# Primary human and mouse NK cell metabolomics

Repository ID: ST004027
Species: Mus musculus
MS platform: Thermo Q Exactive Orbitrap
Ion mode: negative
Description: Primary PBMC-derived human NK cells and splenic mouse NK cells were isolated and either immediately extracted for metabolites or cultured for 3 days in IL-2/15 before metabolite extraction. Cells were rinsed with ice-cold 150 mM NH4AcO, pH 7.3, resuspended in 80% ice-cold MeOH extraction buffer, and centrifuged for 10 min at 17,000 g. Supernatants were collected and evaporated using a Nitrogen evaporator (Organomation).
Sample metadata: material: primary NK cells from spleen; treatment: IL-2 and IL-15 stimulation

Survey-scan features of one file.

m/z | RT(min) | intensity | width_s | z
433.244 | 0.90 | 1.0e4 | 33 | -
139.039 | 0.90 | 9.4e3 | 23 | -
275.093 | 0.95 | 1.4e4 | 47 | -
182.087 | 0.95 | 1.3e4 | 15 | -
450.022 | 0.95 | 1.2e4 | 30 | -
186.113 | 0.99 | 2.2e4 | 20 | -
172.097 | 0.99 | 1.4e4 | 27 | -
212.093 | 0.99 | 1.4e4 | 49 | -
146.053 | 0.99 | 1.3e4 | 64 | -
198.077 | 0.99 | 1.1e4 | 40 | -
166.957 | 0.99 | 9.3e3 | 40 | -
98.966 | 1.03 | 3.3e4 | 71 | -
684.049 | 1.03 | 1.5e4 | 18 | -
242.103 | 1.03 | 1.5e4 | 62 | -
180.989 | 1.03 | 1.4e4 | 25 | -
305.161 | 1.03 | 1.3e4 | 57 | -
273.077 | 1.03 | 1.2e4 | 40 | -
251.165 | 1.03 | 1.0e4 | 27 | -
71.013 | 1.03 | 1.0e4 | 52 | -
88.003 | 1.07 | 3.3e4 | 15 | -
99.009 | 1.07 | 2.8e4 | 62 | -
247.155 | 1.07 | 1.4e4 | 80 | -
269.140 | 1.07 | 1.3e4 | 67 | -
234.158 | 1.07 | 1.2e4 | 65 | -
178.087 | 1.07 | 1.1e4 | 25 | -
158.053 | 1.07 | 1.0e4 | 22 | -
172.069 | 1.07 | 9.6e3 | 12 | -
492.871 | 1.07 | 9.5e3 | 77 | -
99.002 | 1.12 | 3.3e4 | 27 | -
158.090 | 1.12 | 1.3e4 | 20 | -
244.127 | 1.12 | 1.3e4 | 48 | -
102.019 | 1.12 | 1.0e4 | 23 | -
193.071 | 1.12 | 8.1e3 | 25 | -
282.252 | 1.16 | 1.1e4 | 42 | -
331.000 | 1.16 | 1.0e4 | 17 | -
168.029 | 1.16 | 9.5e3 | 22 | -
158.045 | 1.16 | 7.3e3 | 49 | -
336.899 | 1.20 | 1.7e4 | 77 | -
114.055 | 1.20 | 1.5e4 | 29 | -
153.066 | 1.20 | 1.4e4 | 42 | -
